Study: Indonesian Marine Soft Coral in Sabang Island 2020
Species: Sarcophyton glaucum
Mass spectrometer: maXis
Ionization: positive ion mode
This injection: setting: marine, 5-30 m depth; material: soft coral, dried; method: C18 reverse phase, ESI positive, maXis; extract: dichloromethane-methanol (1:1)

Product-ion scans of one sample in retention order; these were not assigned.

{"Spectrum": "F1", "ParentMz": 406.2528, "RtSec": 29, "peakList": [[406.2543, 100], [161.0763, 39], [404.2353, 37], [387.1712, 35], [131.0606, 28], [175.0944, 28], [145.0780, 27], [245.0993, 25], [175.0529, 24], [107.0575, 23], [121.0395, 21], [95.0199, 20], [376.2367, 20], [93.0420, 19], [123.0560, 19], [359.1764, 18], [201.1126, 18], [109.0390, 17], [165.0718, 17], [347.1413, 17], [173.0785, 17], [119.0601, 17], [331.1419, 16], [163.0896, 15], [159.0973, 15], [374.2281, 15], [195.0833, 14], [157.0831, 14]]}

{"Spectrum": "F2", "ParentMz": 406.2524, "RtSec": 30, "peakList": [[406.2524, 100], [404.2340, 34], [119.0604, 31], [145.0778, 28], [151.0523, 23], [191.0483, 23], [107.0589, 23], [133.0772, 21], [387.1740, 19], [121.0394, 18], [404.2735, 17], [189.0710, 17], [389.1901, 17], [183.0988, 16], [159.0952, 16], [124.0879, 16], [173.0773, 16], [163.0540, 15], [147.0580, 15], [143.0643, 15], [153.0690, 14], [217.1072, 14], [201.0818, 14], [105.0441, 13], [181.0845, 13], [375.1705, 13], [161.0736, 13], [95.0210, 13]]}

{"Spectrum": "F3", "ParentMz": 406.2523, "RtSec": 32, "peakList": [[406.2514, 100], [149.0373, 43], [105.0440, 37], [121.0418, 34], [387.1722, 30], [163.0543, 29], [404.2353, 28], [135.0591, 26], [119.0617, 25], [175.0564, 24], [159.0597, 23], [151.0516, 23], [133.0801, 21], [157.0800, 21], [165.0686, 21], [189.0709, 21], [145.0803, 21], [117.0456, 21], [109.0383, 20], [131.0618, 20], [358.2324, 20], [93.0412, 19], [161.0761, 19], [389.1842, 19], [107.0574, 19], [404.1696, 18], [121.0765, 18], [374.2225, 17]]}

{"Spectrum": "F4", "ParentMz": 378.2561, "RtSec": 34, "peakList": [[378.2584, 100], [119.0604, 38], [349.1544, 35], [147.0595, 33], [133.0778, 33], [105.0432, 32], [95.0215, 27], [321.1610, 25], [107.0582, 24], [173.0750, 23], [145.0802, 22], [135.0573, 21], [175.0566, 21], [376.2426, 20], [161.0735, 19], [359.1749, 19], [171.0969, 19], [159.0605, 19], [339.1840, 19], [158.0835, 19], [143.0617, 18], [109.0394, 18], [189.1079, 18], [151.0525, 17], [81.0406, 17], [147.0946, 16], [376.1742, 16], [376.1964, 16]]}

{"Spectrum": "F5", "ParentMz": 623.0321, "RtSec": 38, "peakList": [[623.0320, 100], [540.0035, 88], [477.9857, 33], [558.0149, 27], [475.9901, 19], [393.9642, 18], [455.9838, 16], [415.9674, 12], [413.9708, 12], [541.0060, 10], [331.9443, 9], [351.9525, 6], [289.9310, 6], [457.9778, 6], [395.9607, 5], [353.9464, 4], [269.9246, 4], [478.9863, 4], [291.9269, 4], [373.9579, 4], [329.9480, 4]]}

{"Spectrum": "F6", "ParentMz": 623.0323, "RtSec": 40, "peakList": [[623.0317, 100], [540.0040, 82], [477.9850, 31], [558.0149, 26], [393.9641, 19], [475.9904, 18], [455.9841, 18], [415.9661, 12], [413.9717, 11], [331.9440, 9], [541.0054, 9], [351.9509, 7], [457.9778, 6], [289.9325, 6], [478.9854, 4], [353.9469, 4], [333.9397, 4]]}

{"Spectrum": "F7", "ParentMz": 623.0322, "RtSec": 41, "peakList": [[623.0322, 100], [540.0045, 84], [477.9856, 32], [558.0150, 25], [393.9646, 19], [475.9899, 18], [455.9832, 15], [413.9703, 12], [415.9668, 11], [331.9449, 10], [541.0082, 9], [351.9520, 7], [289.9308, 6], [457.9801, 4], [395.9592, 4], [373.9562, 4], [269.9241, 4], [478.9858, 4], [353.9480, 3]]}

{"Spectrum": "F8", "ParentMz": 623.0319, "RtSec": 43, "peakList": [[623.0311, 100], [540.0039, 85], [477.9848, 30], [558.0147, 27], [393.9644, 17], [475.9897, 17], [455.9830, 16], [415.9660, 10], [413.9712, 10], [541.0062, 10], [331.9435, 8], [351.9513, 7], [289.9306, 5], [457.9781, 5], [353.9475, 4], [269.9232, 4], [329.9472, 4], [290.9154, 4]]}

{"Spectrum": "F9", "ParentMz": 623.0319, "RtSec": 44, "peakList": [[623.0314, 100], [540.0037, 84], [477.9858, 32], [558.0145, 26], [475.9904, 19], [393.9635, 19], [455.9824, 16], [413.9709, 14], [415.9666, 10], [351.9525, 9], [541.0063, 9], [331.9449, 8], [457.9788, 7], [289.9314, 5], [395.9581, 4], [290.9168, 4], [478.9859, 4], [291.9275, 4]]}

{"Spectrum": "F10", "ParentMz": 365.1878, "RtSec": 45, "peakList": [[131.0621, 100], [119.0610, 89], [145.0789, 82], [147.0579, 80], [105.0429, 72], [143.0639, 69], [93.0417, 67], [107.0583, 67], [159.0591, 64], [149.0725, 63], [135.0574, 63], [161.0746, 61], [157.0801, 58], [173.0762, 57], [109.0381, 56], [165.0701, 52], [363.1732, 51], [159.0960, 49], [147.0940, 48], [121.0753, 47], [95.0206, 46], [123.0559, 44], [133.0782, 43], [321.1568, 43], [177.0720, 42], [137.0730, 40], [151.0538, 37], [191.0887, 37]]}

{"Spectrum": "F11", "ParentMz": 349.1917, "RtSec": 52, "peakList": [[143.0631, 100], [159.0966, 94], [145.0793, 93], [119.0597, 91], [135.0569, 87], [149.0739, 85], [105.0432, 80], [147.0585, 80], [163.0540, 78], [157.0802, 77], [133.0775, 66], [161.0767, 64], [171.0966, 64], [107.0592, 60], [121.0766, 54], [131.0626, 51], [183.0970, 50], [187.0932, 48], [123.0562, 47], [163.0903, 47], [169.0794, 45], [147.0954, 42], [175.0911, 42], [137.0369, 39], [91.0262, 38], [181.0801, 36], [109.0393, 36], [199.0945, 36]]}

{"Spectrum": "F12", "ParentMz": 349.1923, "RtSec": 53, "peakList": [[133.0772, 100], [135.0567, 97], [105.0431, 90], [161.0744, 87], [149.0746, 86], [109.0393, 82], [143.0625, 82], [145.0786, 82], [173.0754, 79], [131.0632, 78], [107.0597, 74], [171.0973, 72], [159.0595, 72], [95.0218, 70], [119.0605, 67], [159.0946, 63], [187.0931, 61], [197.1145, 60], [155.0636, 60], [117.0437, 59], [157.0797, 58], [93.0423, 55], [91.0259, 55], [163.0543, 54], [147.0581, 54], [121.0407, 53], [147.0939, 51], [169.0820, 51]]}

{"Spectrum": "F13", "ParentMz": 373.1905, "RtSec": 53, "peakList": [[373.1899, 100], [371.1754, 24], [131.0662, 8], [371.1345, 7], [175.0955, 6], [119.0594, 6], [173.0742, 5], [123.0545, 5], [145.0780, 5], [355.1813, 5], [197.1158, 4], [133.0784, 4], [121.0404, 4], [161.0731, 4], [135.0590, 4], [329.1609, 4], [357.1683, 4], [93.0423, 4], [159.0584, 4], [171.0918, 4], [163.0508, 4], [149.0710, 4], [163.0165, 4], [195.0990, 3], [315.1448, 3], [169.0805, 3], [343.1425, 3], [181.0831, 3]]}

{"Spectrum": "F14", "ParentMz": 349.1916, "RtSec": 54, "peakList": [[149.0740, 100], [145.0797, 96], [157.0797, 91], [119.0603, 86], [135.0572, 85], [133.0779, 81], [131.0615, 76], [107.0600, 72], [173.0760, 71], [105.0437, 69], [161.0757, 67], [183.0974, 56], [159.0959, 55], [143.0609, 53], [171.0975, 52], [121.0766, 51], [177.0714, 51], [147.0581, 51], [159.0591, 50], [169.0810, 47], [163.0540, 44], [175.0914, 44], [195.0980, 43], [121.0399, 43], [95.0213, 42], [209.1156, 41], [163.0909, 40], [165.0715, 40]]}

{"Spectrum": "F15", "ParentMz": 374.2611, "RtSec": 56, "peakList": [[374.2601, 100], [145.0784, 8], [107.0589, 7], [163.0527, 6], [183.0985, 6], [149.0747, 5], [147.0580, 5], [356.2528, 5], [372.1804, 5], [189.0711, 5], [311.1923, 5], [135.0554, 5], [131.0625, 5], [163.0908, 5], [357.1583, 4], [195.1010, 4], [145.0459, 4], [117.0442, 4], [121.0400, 4], [173.0753, 4], [133.0775, 4], [157.0790, 4], [177.0695, 4], [105.0433, 4], [129.0471, 4], [93.0438, 3], [143.0616, 3], [197.0792, 3]]}

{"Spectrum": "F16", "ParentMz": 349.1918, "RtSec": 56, "peakList": [[105.0431, 100], [161.0757, 86], [133.0788, 81], [145.0801, 77], [147.0571, 76], [107.0588, 76], [157.0790, 72], [149.0740, 71], [119.0604, 68], [109.0385, 68], [143.0631, 67], [131.0625, 66], [135.0568, 60], [171.0972, 60], [173.0762, 51], [121.0762, 49], [159.0959, 49], [123.0554, 49], [91.0256, 49], [169.0799, 48], [121.0405, 47], [163.0546, 47], [175.0901, 47], [95.0219, 44], [128.0380, 41], [95.0575, 41], [117.0451, 40], [195.0970, 38]]}

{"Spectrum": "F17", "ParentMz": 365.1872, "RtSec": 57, "peakList": [[119.0607, 100], [133.0783, 93], [145.0778, 89], [107.0583, 80], [135.0574, 76], [149.0751, 76], [105.0439, 67], [143.0629, 66], [161.0741, 62], [157.0809, 56], [173.0765, 55], [159.0962, 54], [163.0556, 54], [159.0600, 53], [109.0384, 48], [175.0922, 46], [169.0818, 45], [177.0709, 45], [147.0571, 44], [137.0366, 43], [81.0408, 43], [131.0619, 40], [95.0205, 40], [151.0532, 39], [171.0963, 39], [123.0557, 38], [155.0638, 37], [185.1120, 37]]}

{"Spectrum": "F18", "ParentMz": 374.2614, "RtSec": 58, "peakList": [[374.2609, 100], [145.0789, 8], [356.2498, 8], [173.0763, 7], [157.0798, 6], [311.1887, 5], [105.0422, 5], [213.1105, 5], [147.0581, 5], [107.0589, 5], [131.0605, 5], [133.0770, 5], [119.0608, 5], [171.0968, 4], [159.0592, 4], [147.0953, 4], [191.0869, 4], [169.0802, 4], [159.0958, 4], [189.0735, 4], [163.0548, 3], [58.0325, 3], [372.1774, 3], [329.1998, 3], [161.0758, 3], [185.1144, 3], [95.0204, 3], [163.0924, 3]]}

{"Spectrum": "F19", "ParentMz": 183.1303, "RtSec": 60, "peakList": [[72.0499, 100], [97.9415, 13], [153.0458, 12], [113.9405, 9], [84.9319, 6], [141.9350, 6], [158.9483, 6], [73.0523, 5], [140.9256, 5], [131.9503, 4], [128.9172, 4], [71.8996, 4], [165.0482, 4], [145.0298, 4], [122.9888, 3]]}

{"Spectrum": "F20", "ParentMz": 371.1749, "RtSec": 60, "peakList": [[371.1751, 100], [145.0793, 12], [119.0609, 9], [173.0782, 8], [177.0696, 8], [105.0435, 8], [171.0988, 8], [147.0580, 8], [159.0957, 7], [163.0547, 6], [93.0431, 6], [81.0397, 5], [356.2484, 5], [135.0921, 5], [329.1962, 5], [109.0386, 5], [133.0407, 5], [149.0742, 5], [311.1905, 4], [107.0591, 4], [121.0404, 4], [147.0948, 4], [131.0620, 4], [135.0549, 4], [369.1583, 4], [175.0944, 4], [142.0560, 4], [152.0468, 4]]}

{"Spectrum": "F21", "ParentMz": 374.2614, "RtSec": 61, "peakList": [[374.2612, 100], [177.0711, 17], [372.1752, 16], [145.0783, 15], [107.0596, 13], [105.0427, 12], [143.0637, 11], [109.0750, 11], [159.0970, 11], [173.0775, 10], [166.0650, 10], [161.0751, 10], [157.0799, 9], [119.0613, 9], [169.0831, 8], [359.1756, 8], [175.0928, 8], [315.1449, 8], [151.0522, 7], [149.0751, 7], [131.0627, 7], [213.1124, 7], [311.1871, 7], [189.0729, 7], [163.0545, 7], [356.2508, 6], [329.1995, 6], [145.0432, 6]]}

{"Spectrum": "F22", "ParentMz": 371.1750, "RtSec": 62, "peakList": [[371.1749, 100], [107.0592, 14], [369.1593, 12], [93.0408, 11], [119.0605, 11], [133.0774, 10], [131.0603, 9], [161.0747, 8], [175.0929, 8], [173.0746, 7], [123.0556, 7], [171.0958, 7], [105.0429, 7], [159.0948, 7], [95.0584, 7], [157.0765, 6], [213.1104, 6], [189.1073, 6], [227.1246, 6], [369.1953, 6], [163.0550, 6], [135.0577, 6], [143.0608, 5], [357.1591, 5], [183.0971, 5], [165.0704, 5], [167.0650, 5], [313.1691, 5]]}

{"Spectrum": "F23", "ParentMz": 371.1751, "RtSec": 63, "peakList": [[371.1756, 100], [131.0625, 10], [369.1584, 10], [155.0632, 8], [95.0206, 8], [145.0782, 7], [149.1089, 7], [149.0736, 7], [119.0598, 6], [173.0754, 6], [129.0477, 6], [121.0754, 6], [341.1637, 6], [355.9436, 6], [179.0192, 6], [259.1181, 5], [147.0214, 5], [161.0715, 5], [161.1102, 5], [100.9440, 5], [173.1123, 5], [125.0337, 5], [355.1806, 5], [160.0617, 5], [355.1473, 5], [185.1139, 5], [107.0590, 5], [140.9947, 4]]}

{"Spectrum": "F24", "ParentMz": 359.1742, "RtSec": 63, "peakList": [[359.1745, 100], [357.1952, 11], [145.0794, 5], [135.0580, 4], [217.0654, 4], [131.0621, 4], [173.1145, 3], [171.0959, 3], [163.0924, 3], [157.0810, 3], [147.0560, 3], [342.2300, 3], [91.0253, 3], [183.0982, 3], [133.0802, 2], [155.0650, 2], [175.0556, 2], [159.0923, 2], [161.0761, 2], [214.1119, 2], [167.0641, 2], [241.1423, 2], [81.0409, 2], [341.1654, 2], [181.0828, 2], [159.0615, 2], [187.0912, 2], [134.0096, 2]]}

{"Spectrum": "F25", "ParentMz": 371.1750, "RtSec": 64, "peakList": [[371.1749, 100], [369.1604, 8], [119.0607, 7], [315.1498, 5], [133.0764, 5], [299.1529, 4], [165.0705, 4], [173.0752, 4], [145.0806, 4], [353.1680, 4], [107.0600, 3], [261.0997, 3], [109.0377, 3], [157.0760, 3], [91.0265, 3], [175.0536, 3], [147.0931, 3], [259.1119, 3], [171.0575, 3], [195.0949, 3], [199.1322, 3], [129.0460, 3], [197.0808, 3], [241.1443, 3], [121.0764, 2], [296.9299, 2], [197.0604, 2], [159.0960, 2]]}

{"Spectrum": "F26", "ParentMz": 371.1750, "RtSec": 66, "peakList": [[371.1752, 100], [131.0629, 5], [177.0721, 4], [369.1598, 4], [189.0696, 4], [173.0761, 4], [175.0532, 3], [105.0442, 3], [247.9164, 3], [259.1179, 3], [121.0750, 3], [145.0800, 3], [125.0732, 3], [315.1480, 3], [95.0593, 3], [157.0790, 3], [99.0157, 3], [121.0393, 3], [353.1646, 3], [149.0733, 3], [107.0585, 3], [145.0440, 3], [167.0875, 3], [173.1160, 3], [146.0774, 2], [135.0909, 2], [161.0752, 2], [133.0792, 2]]}

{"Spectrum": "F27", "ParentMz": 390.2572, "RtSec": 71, "peakList": [[390.2558, 100], [373.1887, 24], [357.1574, 22], [388.1747, 21], [371.1754, 21], [317.1615, 20], [107.0596, 19], [163.0541, 19], [157.0793, 17], [329.1620, 17], [219.0835, 16], [147.0946, 15], [319.1448, 15], [177.0712, 13], [133.0784, 13], [359.1766, 13], [191.0893, 12], [205.0688, 12], [189.0754, 12], [372.1781, 12], [119.0604, 11], [372.2435, 11], [135.0585, 11], [387.1681, 11], [105.0435, 10], [189.1075, 10], [185.0760, 10], [109.0402, 10]]}

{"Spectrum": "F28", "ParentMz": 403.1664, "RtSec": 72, "peakList": [[403.1667, 100], [357.1569, 33], [373.1537, 32], [369.1606, 30], [401.1895, 30], [301.1671, 27], [233.0982, 27], [387.1725, 24], [251.1118, 20], [357.1240, 17], [161.0759, 17], [133.0779, 17], [107.0594, 16], [372.2443, 15], [329.1621, 15], [313.1745, 14], [347.1375, 13], [177.0728, 13], [231.1203, 13], [159.0605, 13], [265.1266, 12], [143.0631, 12], [358.2274, 12], [173.0753, 12], [341.1610, 12], [345.1586, 12], [401.1512, 11], [358.1654, 11]]}

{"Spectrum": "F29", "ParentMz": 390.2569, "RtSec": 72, "peakList": [[390.2561, 100], [388.1759, 38], [329.1646, 27], [357.1574, 26], [373.1905, 25], [387.1693, 24], [219.0831, 24], [371.1733, 21], [147.0577, 20], [359.1722, 19], [205.0646, 18], [105.0433, 17], [145.0776, 17], [319.1404, 16], [343.1399, 16], [163.0562, 16], [93.0446, 16], [177.0707, 15], [161.0745, 15], [121.0767, 14], [175.0920, 14], [374.2589, 14], [135.0559, 14], [181.0796, 13], [259.1165, 13], [358.1634, 13], [173.0768, 12], [317.1629, 12]]}

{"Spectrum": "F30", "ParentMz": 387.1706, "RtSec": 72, "peakList": [[387.1706, 100], [371.1719, 11], [341.1700, 9], [359.1781, 9], [385.1542, 9], [149.0740, 8], [357.1610, 7], [107.0616, 7], [341.1260, 7], [133.0789, 6], [189.0705, 6], [317.1614, 6], [370.1646, 6], [315.1431, 5], [329.1662, 5], [259.1169, 5], [247.1169, 5], [369.1582, 4], [243.1185, 4], [385.1914, 4], [189.1093, 4], [187.0951, 4], [219.0820, 4], [193.0298, 4], [161.0767, 4], [195.0978, 4], [175.0910, 3], [343.1416, 3]]}

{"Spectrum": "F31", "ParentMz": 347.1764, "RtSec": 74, "peakList": [[145.0790, 100], [159.0592, 94], [133.0780, 92], [161.0758, 91], [105.0425, 85], [131.0614, 79], [93.0418, 73], [135.0571, 70], [175.0913, 70], [149.0746, 69], [107.0594, 69], [157.0802, 67], [173.0772, 67], [159.0952, 63], [147.0583, 61], [163.0532, 59], [171.0954, 54], [119.0598, 52], [155.0632, 52], [177.0717, 51], [143.0625, 51], [183.0978, 51], [169.0822, 49], [109.0384, 47], [121.0763, 47], [175.0553, 46], [187.0921, 46], [117.0445, 44]]}

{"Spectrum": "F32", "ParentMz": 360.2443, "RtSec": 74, "peakList": [[360.2448, 100], [163.0549, 33], [358.2298, 14], [177.0717, 12], [119.0598, 11], [107.0586, 9], [145.0791, 9], [171.0974, 9], [211.1318, 9], [147.0588, 9], [169.0806, 9], [297.1718, 9], [105.0424, 8], [131.0621, 8], [133.0780, 7], [175.0560, 7], [159.0953, 7], [149.0387, 7], [189.0725, 7], [157.0790, 6], [95.0576, 6], [239.1281, 6], [269.1772, 6], [183.0986, 6], [199.0936, 6], [147.0956, 6], [197.1144, 5], [279.1617, 5]]}

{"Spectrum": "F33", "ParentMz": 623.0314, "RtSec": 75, "peakList": [[623.0316, 100], [540.0039, 78], [477.9846, 28], [558.0146, 25], [393.9640, 17], [455.9827, 15], [475.9893, 15], [413.9696, 10], [415.9666, 10], [331.9443, 9], [541.0074, 8], [351.9513, 7], [457.9794, 5], [289.9326, 4]]}

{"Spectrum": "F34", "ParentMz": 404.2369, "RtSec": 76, "peakList": [[358.2293, 100], [359.2322, 19], [340.2169, 9], [193.0919, 7], [205.0925, 7], [192.0827, 7], [177.0703, 6], [251.1111, 5], [206.0990, 4], [191.0809, 4], [175.0561, 3], [119.0617, 3], [215.0900, 3], [163.0527, 3], [373.1552, 3], [360.2358, 3], [343.2071, 3], [147.0592, 3], [330.2320, 3], [149.0751, 3], [159.0942, 3], [387.1721, 3], [161.0746, 3], [96.0526, 3], [133.0772, 3], [149.0360, 2], [187.0917, 2], [93.0417, 2]]}

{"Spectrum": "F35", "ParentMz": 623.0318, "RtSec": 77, "peakList": [[623.0323, 100], [540.0037, 83], [477.9858, 30], [558.0150, 25], [475.9899, 19], [393.9641, 18], [455.9825, 16], [413.9701, 12], [415.9667, 9], [331.9443, 9], [541.0065, 8], [351.9515, 6], [289.9310, 5], [457.9801, 5], [478.9859, 4], [353.9497, 4], [290.9169, 4]]}

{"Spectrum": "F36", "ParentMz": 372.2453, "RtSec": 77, "peakList": [[119.0602, 100], [177.0709, 96], [157.0804, 77], [173.0769, 73], [189.0755, 53], [133.0772, 53], [107.0577, 51], [143.0632, 50], [135.0588, 47], [185.1105, 46], [161.0754, 46], [259.1149, 45], [145.0804, 41], [147.0581, 41], [213.1126, 37], [370.1616, 36], [215.1265, 35], [341.1693, 35], [191.0910, 34], [227.0839, 33], [205.1120, 33], [173.1097, 33], [192.0726, 32], [145.0412, 32], [159.0961, 32], [161.0394, 31], [353.1598, 31], [355.1815, 30]]}

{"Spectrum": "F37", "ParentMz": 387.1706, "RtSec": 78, "peakList": [[387.1706, 100], [341.1260, 29], [355.1404, 26], [249.1310, 25], [385.1553, 14], [341.1678, 11], [357.1611, 9], [369.1577, 8], [329.1605, 7], [105.0440, 7], [371.1758, 7], [343.1391, 7], [356.1473, 6], [359.1775, 6], [370.1646, 5], [147.0581, 5], [271.0819, 5], [372.1776, 5], [187.0553, 5], [188.0218, 5], [169.0810, 4], [123.0546, 4], [163.0530, 4], [219.0872, 4], [327.1480, 4], [250.1341, 4], [361.1892, 4], [342.1697, 4]]}

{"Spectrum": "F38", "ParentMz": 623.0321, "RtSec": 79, "peakList": [[623.0316, 100], [540.0036, 78], [477.9852, 30], [558.0145, 27], [393.9635, 19], [475.9891, 17], [455.9823, 14], [415.9655, 10], [413.9699, 9], [331.9435, 9], [541.0065, 8], [351.9530, 6], [457.9787, 5], [289.9307, 5], [353.9460, 4]]}

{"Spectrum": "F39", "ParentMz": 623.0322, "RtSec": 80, "peakList": [[623.0317, 100], [540.0041, 80], [477.9858, 29], [558.0137, 26], [475.9896, 19], [455.9832, 17], [393.9630, 16], [415.9669, 12], [413.9711, 11], [331.9439, 9], [541.0079, 8], [351.9523, 7], [289.9321, 5], [457.9805, 4], [269.9235, 4], [290.9161, 3]]}

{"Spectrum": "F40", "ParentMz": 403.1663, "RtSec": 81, "peakList": [[358.2290, 100], [359.2328, 29], [401.1859, 22], [403.1649, 18], [192.0833, 9], [373.1555, 9], [271.0806, 8], [175.0543, 6], [191.0754, 6], [215.0904, 6], [387.1720, 6], [145.0796, 5], [119.0611, 5], [343.1393, 5], [177.0713, 5], [205.0916, 5], [147.0577, 5], [204.0859, 5], [343.2061, 5], [161.0742, 5], [193.0952, 5], [190.0715, 4], [251.1118, 4], [171.0967, 4], [359.1366, 4], [173.0750, 4], [131.0602, 4], [133.0773, 4]]}

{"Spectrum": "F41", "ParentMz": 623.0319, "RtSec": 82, "peakList": [[623.0323, 100], [540.0041, 90], [477.9855, 29], [558.0158, 28], [475.9911, 18], [455.9826, 18], [393.9644, 18], [415.9674, 12], [413.9702, 11], [331.9443, 10], [541.0054, 10], [351.9519, 6], [289.9308, 6], [457.9796, 5], [559.0215, 4], [269.9240, 4], [395.9589, 4]]}

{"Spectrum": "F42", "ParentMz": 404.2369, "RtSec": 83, "peakList": [[358.2289, 100], [359.2332, 25], [193.0902, 8], [205.0922, 7], [340.2185, 7], [373.1544, 6], [215.0917, 4], [192.0836, 4], [271.0843, 4], [147.0583, 4], [360.2375, 4], [119.0595, 4], [175.0560, 3], [163.0543, 3], [124.0873, 3], [387.1703, 3], [189.0726, 3], [149.0384, 3], [191.0837, 3], [107.0599, 3], [143.0632, 3], [133.0774, 3], [330.2347, 3], [177.0701, 3], [204.0839, 2], [206.0981, 2], [151.0538, 2], [187.0943, 2]]}

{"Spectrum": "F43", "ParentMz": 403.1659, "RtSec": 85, "peakList": [[358.2297, 100], [271.0803, 50], [403.1695, 27], [359.2316, 24], [369.1586, 23], [233.1005, 15], [357.1572, 12], [373.1529, 12], [401.1868, 12], [371.1375, 12], [387.1727, 11], [192.0861, 10], [163.0542, 9], [247.1142, 8], [189.0740, 8], [340.2209, 7], [107.0589, 7], [193.0880, 7], [357.1231, 7], [188.0242, 7], [205.0934, 7], [272.0836, 7], [164.0877, 7], [145.0803, 7], [119.0592, 7], [159.0580, 6], [370.1613, 6], [195.0979, 6]]}

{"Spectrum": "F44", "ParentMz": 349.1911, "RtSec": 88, "peakList": [[349.1901, 100], [157.0791, 96], [105.0429, 95], [145.0790, 95], [119.0606, 94], [135.0573, 93], [173.0750, 89], [107.0599, 84], [149.0742, 79], [131.0614, 75], [175.0930, 68], [133.0780, 67], [147.0583, 66], [109.0382, 66], [161.0734, 62], [159.0603, 58], [91.0256, 58], [169.0821, 54], [147.0949, 53], [121.0392, 52], [177.0698, 51], [187.0942, 51], [159.0963, 50], [171.0950, 49], [93.0434, 46], [183.0980, 45], [163.0558, 44], [133.0409, 44]]}

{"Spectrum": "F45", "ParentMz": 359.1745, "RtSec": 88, "peakList": [[359.1746, 100], [357.1940, 33], [357.1606, 6], [131.0629, 4], [145.0800, 3], [157.0787, 3], [133.0771, 2], [135.0567, 2], [159.0596, 2], [105.0434, 2], [173.1143, 2], [300.1616, 2], [175.0547, 2], [93.0418, 2], [123.0532, 2], [187.1283, 2], [143.0631, 2], [133.0413, 2], [169.0832, 2], [215.0890, 2], [159.0936, 1], [121.0782, 1], [275.1161, 1], [197.1136, 1], [155.0592, 1], [195.1003, 1], [163.0520, 1], [109.0742, 1]]}

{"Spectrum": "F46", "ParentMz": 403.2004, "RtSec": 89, "peakList": [[403.2029, 100], [259.1162, 14], [357.1220, 8], [233.1000, 7], [373.1885, 6], [301.1652, 4], [387.1710, 4], [273.1341, 4], [271.0800, 4], [373.1583, 4], [401.1851, 4], [369.1612, 3], [260.1208, 3], [358.2287, 3], [189.0691, 3], [371.1409, 3], [219.0481, 2], [358.1282, 2], [221.0636, 2], [316.1566, 2], [231.1183, 2], [171.0987, 2], [359.1288, 2], [371.1752, 2], [119.0610, 2], [341.1292, 2], [165.0665, 2], [147.0600, 2]]}

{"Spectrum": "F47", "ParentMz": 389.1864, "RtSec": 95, "peakList": [[389.1855, 100], [387.1715, 24], [371.1771, 10], [359.1774, 8], [341.1631, 7], [133.0781, 6], [373.1898, 5], [372.1871, 4], [343.1431, 4], [259.1152, 4], [370.1643, 4], [161.0765, 4], [119.0592, 4], [343.1816, 4], [159.0970, 4], [145.0828, 3], [329.1633, 3], [121.0770, 3], [217.0611, 3], [314.2355, 3], [369.1619, 3], [143.0637, 3], [171.0997, 3], [157.0801, 3], [357.1558, 3], [123.0574, 3], [177.0717, 3], [191.0475, 3]]}

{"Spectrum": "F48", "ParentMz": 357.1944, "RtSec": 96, "peakList": [[357.1953, 100], [343.1768, 43], [355.1787, 18], [151.0889, 9], [355.2155, 9], [133.0767, 8], [201.1120, 8], [147.0591, 8], [197.1132, 7], [145.0815, 7], [147.0957, 6], [157.0795, 6], [93.0415, 6], [119.0628, 6], [105.0416, 5], [175.0899, 5], [163.0936, 5], [215.1253, 5], [159.0589, 5], [313.1752, 5], [175.0507, 5], [133.0443, 4], [317.2314, 4], [156.0704, 4], [189.0701, 4], [183.0994, 4], [179.0862, 4], [149.1037, 4]]}

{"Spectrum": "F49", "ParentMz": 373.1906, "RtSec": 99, "peakList": [[373.1904, 100], [371.1744, 30], [119.0616, 4], [177.0710, 4], [163.0524, 4], [133.0775, 3], [147.0948, 3], [213.1097, 3], [187.0920, 3], [145.0770, 3], [355.1763, 2], [131.0617, 2], [247.9186, 2], [189.0719, 2], [173.0764, 2], [149.0739, 2], [121.0764, 2], [105.0431, 2], [157.0806, 2], [169.0812, 2], [315.1450, 2], [231.1274, 2], [91.0242, 2], [195.1002, 2], [107.0586, 2], [79.0251, 2], [314.2034, 2], [233.0992, 2]]}

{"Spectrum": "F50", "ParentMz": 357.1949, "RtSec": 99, "peakList": [[357.1956, 100], [343.1801, 64], [355.1789, 28], [157.0790, 11], [105.0423, 11], [109.0376, 10], [131.0630, 9], [95.0562, 9], [143.0642, 8], [133.0422, 8], [159.0953, 7], [189.0719, 7], [181.0829, 7], [198.0744, 7], [299.1871, 7], [172.0668, 7], [341.1935, 7], [93.0422, 7], [147.0571, 7], [145.0399, 6], [169.0825, 6], [155.0622, 5], [195.0980, 5], [223.1293, 5], [273.1339, 5], [145.0779, 5], [136.0591, 5], [241.1299, 5]]}

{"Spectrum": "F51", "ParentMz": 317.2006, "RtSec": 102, "peakList": [[133.0780, 100], [147.0936, 98], [157.0800, 92], [159.0961, 81], [119.0601, 78], [105.0432, 74], [161.0750, 71], [175.0916, 68], [149.0747, 68], [135.0574, 67], [171.0966, 66], [145.0794, 61], [143.0629, 60], [121.0766, 59], [131.0613, 59], [173.1128, 56], [107.0592, 55], [183.0967, 54], [173.0769, 51], [185.1131, 45], [163.0549, 42], [189.1099, 42], [109.0388, 41], [317.2015, 41], [197.1159, 40], [163.0922, 39], [123.0563, 38], [147.0590, 37]]}
